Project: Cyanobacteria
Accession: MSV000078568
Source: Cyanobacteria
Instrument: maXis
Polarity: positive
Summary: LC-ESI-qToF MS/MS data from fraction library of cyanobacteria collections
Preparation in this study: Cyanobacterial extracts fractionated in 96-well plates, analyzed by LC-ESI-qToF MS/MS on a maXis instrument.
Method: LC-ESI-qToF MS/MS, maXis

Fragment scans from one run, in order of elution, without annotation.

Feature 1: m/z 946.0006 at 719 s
466.533[100]  226.952[37]  467.534[32]  468.540[22]  943.583[12]  158.964[12]  430.908[12]  362.935[9]  401.956[8]  363.939[8]  302.186[8]  448.909[8]  827.127[7]  369.216[7]  664.298[7]  294.936[7]  125.131[7]  639.608[6]  677.861[6]  336.923[6]  447.908[6]  469.355[6]  580.268[6]  921.624[6]  942.851[6]  441.306[6]  647.565[6]  667.281[6]

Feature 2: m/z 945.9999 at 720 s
466.534[100]  467.537[27]  226.954[13]  430.915[9]  468.547[9]  362.925[7]  534.221[7]  943.808[7]  566.890[7]  420.830[6]  446.396[6]  838.840[6]  217.114[5]  805.358[5]  943.594[5]  268.983[5]  651.862[5]  736.871[5]  231.015[5]  329.170[5]  685.354[5]  573.858[5]  505.864[5]  791.799[5]  265.961[5]  321.164[5]  583.880[5]  488.826[4]

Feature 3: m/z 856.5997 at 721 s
854.636[100]  612.645[12]  641.677[6]  226.952[6]  242.998[5]  214.968[5]  610.614[4]  362.927[4]  719.846[4]  613.640[4]

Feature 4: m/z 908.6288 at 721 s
226.951[100]  904.562[55]  906.666[49]  905.572[45]  566.245[31]  626.266[28]  362.924[27]  702.865[22]  770.852[20]  906.572[20]  629.236[17]  538.252[17]  566.888[16]  634.871[15]  430.916[14]  567.251[13]  540.261[12]  624.264[11]  887.558[11]  539.255[11]  886.568[11]  582.286[10]  903.562[10]  625.265[10]  665.676[10]  775.553[10]  577.278[9]  631.261[9]

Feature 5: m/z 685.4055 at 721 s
226.953[100]  683.430[82]  511.316[45]  285.274[45]  184.885[44]  349.197[41]  311.297[40]  189.089[39]  327.875[39]  376.239[38]  619.743[38]  673.893[37]  619.510[36]  496.764[35]  270.303[34]  322.138[34]  243.940[33]  430.924[32]  681.997[32]  165.162[31]  483.906[31]  523.593[31]  650.734[30]  614.336[28]  494.566[27]

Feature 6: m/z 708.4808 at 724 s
495.264[100]  663.456[88]  551.328[67]  664.454[53]  439.201[48]  552.322[24]  496.267[23]  608.387[18]  607.390[16]  383.140[11]  420.890[10]  497.275[10]  706.719[10]  663.529[10]  666.459[9]  705.465[9]  388.167[9]  553.328[9]  670.476[9]  158.970[9]  273.186[8]  371.166[8]  508.152[8]  474.755[8]  436.972[8]  487.211[8]  298.912[8]  551.598[7]

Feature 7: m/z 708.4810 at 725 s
495.267[100]  663.454[73]  551.329[53]  439.200[46]  496.271[40]  552.333[34]  664.461[17]  497.263[10]  607.387[10]  440.212[10]  608.397[9]  226.950[8]  553.340[6]  669.463[6]  383.147[6]  705.466[6]  665.451[6]  548.929[5]  648.568[5]  384.147[5]  441.220[5]  706.543[5]  552.408[5]

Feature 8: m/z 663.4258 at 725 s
439.203[100]  495.264[96]  551.328[45]  607.394[40]  383.140[40]  496.266[29]  440.206[29]  362.922[19]  608.399[16]  226.950[15]  497.274[13]  438.943[13]  384.145[12]  158.967[11]  378.230[10]  661.450[10]  441.210[10]  498.269[10]  659.462[10]  243.114[10]  311.290[10]  430.921[10]  294.944[9]  629.377[9]  609.414[9]  466.549[9]  382.247[8]  380.397[8]

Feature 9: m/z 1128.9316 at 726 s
466.534[100]  467.537[30]  685.434[10]  468.533[9]  226.949[8]  462.849[5]  470.241[5]  326.953[4]  623.271[4]  294.938[4]

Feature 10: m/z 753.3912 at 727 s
685.433[100]  686.436[36]  709.376[8]  226.948[7]  687.438[7]  710.386[6]  711.374[5]  751.514[4]

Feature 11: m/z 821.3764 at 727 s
685.435[100]  686.438[71]  226.952[28]  161.107[17]  687.436[11]  227.954[10]  158.967[10]  244.058[8]  566.895[7]  670.064[7]  242.934[7]  645.762[7]  157.088[7]  162.128[7]  160.131[7]  162.087[7]  281.932[6]  488.847[6]  613.501[6]  96.092[6]  756.467[6]  362.922[6]  294.937[6]  158.098[5]  231.932[5]  652.282[5]  669.225[5]  164.148[5]

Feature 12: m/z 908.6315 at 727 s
226.952[100]  906.669[63]  430.918[43]  634.878[36]  362.926[34]  702.870[34]  566.891[28]  905.564[26]  245.098[24]  249.156[23]  664.683[23]  906.784[23]  135.081[21]  904.566[21]  631.254[20]  770.845[20]  575.267[19]  294.944[19]  244.170[17]  538.232[17]  555.241[16]  686.433[15]  242.928[14]  148.119[13]  498.903[13]  685.438[13]  272.184[13]  249.185[12]

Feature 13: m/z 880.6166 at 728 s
217.105[100]  638.658[18]  226.953[14]  218.108[12]  214.972[10]  215.128[9]  430.922[9]  214.119[8]  362.929[6]  639.657[6]  878.641[6]  215.088[5]  221.132[5]  217.977[5]  640.668[5]  566.886[4]

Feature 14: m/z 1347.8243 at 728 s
685.437[100]  686.439[66]  687.440[18]  226.954[10]  430.906[6]  498.896[6]  685.141[5]  914.270[5]  462.843[5]  760.740[5]  687.628[5]  830.825[5]  838.866[5]  1262.805[5]  566.894[5]  1018.406[5]  1319.249[5]  1344.487[5]  743.206[4]  528.094[4]  747.525[4]  932.801[4]  362.926[4]

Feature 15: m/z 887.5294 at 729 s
883.657[100]  226.951[99]  591.258[97]  609.274[69]  549.249[64]  531.239[58]  592.269[56]  885.666[47]  884.659[40]  362.926[36]  593.268[33]  532.242[30]  559.238[30]  610.271[29]  430.917[26]  227.086[19]  270.984[19]  639.660[19]  608.259[18]  882.651[18]  827.598[17]  547.242[15]  363.955[15]  560.234[15]  225.137[14]  329.250[14]  638.744[14]  521.270[14]

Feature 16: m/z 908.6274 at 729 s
226.951[100]  906.671[70]  631.252[34]  702.857[27]  634.878[27]  555.237[26]  905.569[26]  430.916[26]  770.841[23]  522.255[18]  537.229[18]  538.256[16]  904.549[15]  632.265[15]  664.674[14]  158.965[13]  362.928[13]  627.274[12]  538.217[12]  227.952[12]  906.755[12]  336.931[11]  214.971[11]  685.433[11]  556.243[10]  608.265[10]  566.893[10]  665.664[10]

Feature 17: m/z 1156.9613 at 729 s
494.565[100]  495.568[53]  226.950[22]  496.573[17]  498.901[17]  685.427[11]  922.793[10]  493.369[9]  158.965[9]  416.214[9]  688.171[9]  831.869[9]  376.039[8]  742.907[8]  496.300[8]  695.405[8]  418.238[8]  499.911[7]  308.992[7]  605.888[7]  839.440[7]  683.095[7]  698.657[7]  794.552[7]  493.568[7]  364.920[7]  700.984[7]  431.909[6]

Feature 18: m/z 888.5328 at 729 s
591.259[100]  226.953[90]  592.262[59]  609.270[56]  884.656[46]  559.231[40]  531.235[33]  608.265[33]  869.552[23]  550.250[20]  227.090[20]  593.276[19]  610.274[19]  560.229[19]  485.221[14]  549.250[13]  870.548[13]  548.236[13]  362.934[13]  885.661[13]  430.916[12]  883.661[12]  487.211[11]  158.963[11]  575.260[11]  537.252[10]  225.140[10]  532.246[9]

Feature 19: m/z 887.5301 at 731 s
591.258[100]  883.650[50]  609.267[49]  549.248[36]  592.261[35]  610.275[26]  531.238[25]  559.231[24]  608.261[22]  869.547[19]  226.951[17]  550.253[14]  532.240[11]  515.243[11]  560.235[11]  884.653[11]  870.559[11]  885.632[11]  882.638[9]  504.248[8]  611.272[8]  590.252[8]  521.248[8]  593.260[7]  607.249[7]  227.129[6]  548.240[6]  594.258[6]

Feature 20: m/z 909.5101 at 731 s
631.247[100]  537.224[95]  907.668[82]  226.951[69]  906.663[69]  555.237[52]  581.214[44]  632.257[40]  587.260[37]  556.237[30]  362.929[27]  566.897[24]  538.227[23]  430.910[22]  569.256[22]  634.870[22]  588.265[22]  664.673[20]  905.550[19]  158.965[19]  906.561[19]  589.280[18]  627.259[18]  613.236[16]  571.227[14]  294.935[14]  498.905[14]  216.965[14]

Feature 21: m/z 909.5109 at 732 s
631.249[100]  537.224[75]  906.665[51]  555.235[43]  581.210[41]  226.951[37]  907.665[36]  587.260[36]  632.254[35]  538.225[28]  613.236[28]  556.236[21]  582.212[17]  588.259[15]  702.867[13]  664.679[12]  770.841[12]  511.249[11]  633.254[11]  614.238[11]  539.234[9]  615.249[9]  905.567[9]  634.878[9]  566.885[8]  557.250[8]  665.680[7]  906.558[7]

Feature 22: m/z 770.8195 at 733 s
226.951[100]  498.900[49]  430.914[35]  702.865[22]  362.923[21]  566.894[19]  499.899[12]  634.867[11]  294.941[10]  647.816[9]  295.156[8]  417.256[7]  109.081[7]  422.889[7]  547.362[7]  568.880[7]  703.867[7]  606.050[7]  227.957[6]  364.888[6]  768.705[6]  336.926[6]  363.927[6]  473.195[6]  586.992[6]  292.315[6]  298.918[6]  567.912[6]

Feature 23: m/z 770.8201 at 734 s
226.951[100]  498.899[74]  430.913[46]  362.926[40]  566.882[38]  634.876[28]  158.962[25]  494.555[11]  767.731[11]  703.875[9]  621.288[9]  507.138[9]  499.911[9]  562.952[8]  437.313[8]  441.764[8]  758.393[8]  164.921[7]  234.186[7]  567.888[7]  437.188[7]  122.097[7]  702.852[7]  725.567[7]  171.039[6]  215.153[6]  378.914[6]  698.653[6]

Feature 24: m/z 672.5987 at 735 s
670.611[100]  669.463[56]  158.970[54]  669.971[43]  669.601[42]  670.462[35]  226.952[34]  362.975[31]  228.950[29]  420.932[27]  469.174[26]  630.365[26]  268.957[26]  430.909[24]  347.170[24]  359.239[24]  362.929[23]  567.866[23]  216.923[22]  337.135[22]  311.298[22]  629.369[22]  640.474[21]  654.547[21]  600.338[20]  274.939[19]  609.378[19]  637.360[19]

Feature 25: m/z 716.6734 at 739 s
714.693[100]  226.953[46]  515.872[32]  406.430[31]  582.111[31]  285.258[29]  447.920[28]  319.180[28]  352.848[28]  431.276[28]  442.867[28]  167.181[27]  650.958[27]  363.936[26]  449.923[25]  437.311[25]  184.890[24]  429.270[24]  311.117[24]  409.203[24]  636.909[24]  430.911[22]  713.537[22]  216.926[21]  436.304[21]  466.541[21]  508.468[21]  702.929[21]

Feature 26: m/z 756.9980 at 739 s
226.955[100]  552.362[63]  362.924[62]  337.176[53]  592.829[53]  578.760[52]  686.432[51]  755.487[50]  286.297[49]  469.930[47]  453.285[46]  447.916[45]  144.083[42]  340.172[40]  612.652[40]  174.937[39]  752.790[39]  754.462[39]  754.544[39]  344.114[38]  488.901[38]  403.355[37]  430.904[37]  462.282[37]  498.883[36]  618.774[36]  743.417[36]  508.575[35]

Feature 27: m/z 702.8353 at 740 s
430.913[100]  226.951[86]  498.904[55]  362.928[29]  158.963[28]  294.935[26]  566.884[18]  699.484[18]  431.921[17]  698.990[15]  466.525[14]  700.651[11]  447.907[10]  196.098[10]  228.957[10]  699.030[9]  105.076[9]  494.559[9]  680.958[9]  699.761[9]  372.174[8]  634.875[8]  227.958[8]  539.260[8]  635.930[8]  264.284[8]  495.275[8]  699.977[8]

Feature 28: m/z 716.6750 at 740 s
226.954[100]  714.692[99]  158.961[48]  247.137[38]  306.206[31]  447.909[31]  583.869[30]  394.949[29]  398.382[29]  694.349[28]  171.126[27]  463.288[27]  713.415[26]  714.548[26]  430.924[25]  446.901[25]  674.767[24]  713.677[24]  713.755[24]  379.924[24]  498.904[24]  515.890[24]  242.925[23]  511.087[23]  685.453[23]  714.425[23]  522.578[22]  713.510[21]

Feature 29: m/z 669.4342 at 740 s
226.952[100]  362.918[59]  430.911[37]  158.966[34]  246.158[28]  498.893[25]  667.388[25]  340.362[25]  260.169[24]  635.423[23]  265.966[22]  636.422[22]  651.704[22]  143.103[22]  363.939[22]  247.127[21]  521.360[21]  665.899[21]  310.192[21]  333.117[21]  226.982[20]  353.263[20]  510.538[20]  311.289[19]  283.275[19]  298.912[19]  665.417[19]  294.931[18]

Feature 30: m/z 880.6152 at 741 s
638.659[100]  639.665[61]  591.257[54]  531.237[50]  549.258[35]  878.639[32]  547.233[28]  216.967[28]  494.566[28]  869.564[26]  744.721[25]  226.952[25]  607.260[23]  666.692[23]  592.257[21]  136.056[20]  453.336[20]  548.231[19]  469.939[19]  742.881[19]  135.051[18]  198.983[18]  214.975[18]  363.944[18]  575.319[18]  272.162[18]  399.257[18]  268.965[18]

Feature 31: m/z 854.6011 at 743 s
612.635[100]  613.640[48]  640.667[45]  852.610[44]  216.969[41]  851.620[36]  226.955[34]  498.913[33]  466.525[32]  430.910[31]  851.573[31]  214.970[30]  425.944[27]  539.222[25]  242.929[24]  612.767[24]  147.096[22]  445.001[22]  158.966[22]  770.837[21]  683.421[21]  268.963[20]  135.041[20]  243.924[20]  245.011[19]  56.043[19]  379.900[18]  494.565[18]

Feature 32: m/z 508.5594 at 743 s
506.576[100]  256.296[96]  439.145[67]  371.152[58]  346.106[52]  437.142[51]  158.963[50]  299.942[50]  492.550[50]  266.280[48]  455.503[47]  270.316[46]  267.981[45]  282.318[44]  402.894[44]  226.949[43]  254.280[42]  322.316[41]  506.546[40]  372.172[39]  438.221[38]  463.133[38]  242.289[36]  505.508[32]  503.963[31]  441.159[27]

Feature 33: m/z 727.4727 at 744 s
685.431[100]  686.436[30]  687.436[27]  430.916[13]  226.950[13]  688.438[12]  725.659[11]  310.921[8]  725.736[8]  663.424[7]  386.194[7]  499.896[7]  712.909[7]  293.132[6]  354.236[6]  576.348[6]  683.681[6]  703.434[6]  527.329[6]  685.594[6]  686.677[6]  498.915[6]

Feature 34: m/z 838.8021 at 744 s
226.950[100]  566.886[39]  702.861[35]  634.871[30]  362.924[25]  158.965[21]  430.911[21]  703.860[12]  770.826[12]  363.926[10]  494.565[10]  498.906[10]  346.238[10]  757.551[9]  227.952[9]  158.894[9]  836.808[9]  836.912[9]  472.913[9]  537.231[8]  264.121[8]  802.048[8]  423.240[8]  636.876[8]  479.266[8]  467.269[8]  635.870[8]  162.096[7]

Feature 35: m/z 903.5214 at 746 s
631.253[100]  537.225[67]  555.236[65]  226.952[47]  581.216[45]  587.261[41]  613.244[21]  539.253[18]  565.245[16]  634.884[15]  566.886[15]  770.859[15]  571.237[12]  362.929[11]  294.938[11]  566.244[10]  511.250[10]  158.965[9]  625.263[9]  569.242[9]  885.535[8]  632.272[8]  901.557[8]  901.667[8]  887.560[7]  838.837[7]  430.918[7]  702.855[7]

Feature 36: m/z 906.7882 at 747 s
631.256[100]  632.261[31]  613.246[13]  555.242[12]  537.227[10]  587.265[9]  614.247[6]  903.567[5]  633.260[5]  581.217[5]  430.917[5]  904.564[4]  588.271[4]

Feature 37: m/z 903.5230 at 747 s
631.255[100]  537.230[89]  555.238[51]  587.261[46]  581.218[44]  226.953[42]  625.273[26]  613.244[24]  362.926[19]  634.878[19]  430.920[17]  565.249[14]  511.245[13]  158.965[13]  770.857[12]  539.257[11]  538.253[11]  503.264[11]  541.255[11]  626.280[11]  569.261[10]  214.965[10]  632.251[10]  557.210[9]  702.870[9]  607.256[8]  521.264[8]  608.728[7]

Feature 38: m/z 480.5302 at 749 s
270.313[100]  277.215[88]  411.873[76]  477.227[65]  385.698[59]  226.249[56]  226.951[55]  240.111[55]  446.073[55]  478.041[52]  254.287[49]  257.314[49]  184.885[48]  478.515[48]  465.222[47]  478.326[47]

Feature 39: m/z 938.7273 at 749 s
226.951[100]  770.851[21]  935.727[20]  538.221[18]  909.533[17]  566.882[16]  362.930[13]  661.244[12]  934.681[11]  327.223[11]  158.966[11]  159.963[11]  440.872[11]  867.849[11]  936.533[11]  317.157[10]  910.523[10]  935.541[10]  440.429[10]  537.248[10]  936.658[10]  272.086[10]  568.892[10]  896.706[10]  563.272[9]  629.034[9]  800.453[9]  919.863[9]

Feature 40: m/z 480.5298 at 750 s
256.298[100]  194.024[78]  141.145[65]  229.263[61]  184.884[58]  286.313[54]  360.748[53]  228.271[52]  243.294[49]  277.956[49]  270.314[48]  228.947[47]  344.874[47]  388.257[47]  242.921[46]  203.059[42]  477.308[42]  478.493[34]

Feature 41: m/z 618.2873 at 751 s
521.219[100]  315.054[80]  333.068[72]  577.285[64]  317.053[36]  579.283[32]  522.227[31]  316.057[25]  335.066[24]  578.290[23]  524.227[22]  226.950[18]  523.223[17]  299.027[16]  580.287[16]  297.099[14]  562.253[12]  336.068[11]  318.053[11]  577.351[10]  334.076[10]  264.895[9]  596.685[9]  614.336[8]  258.988[8]  548.988[8]  579.481[7]  582.902[7]
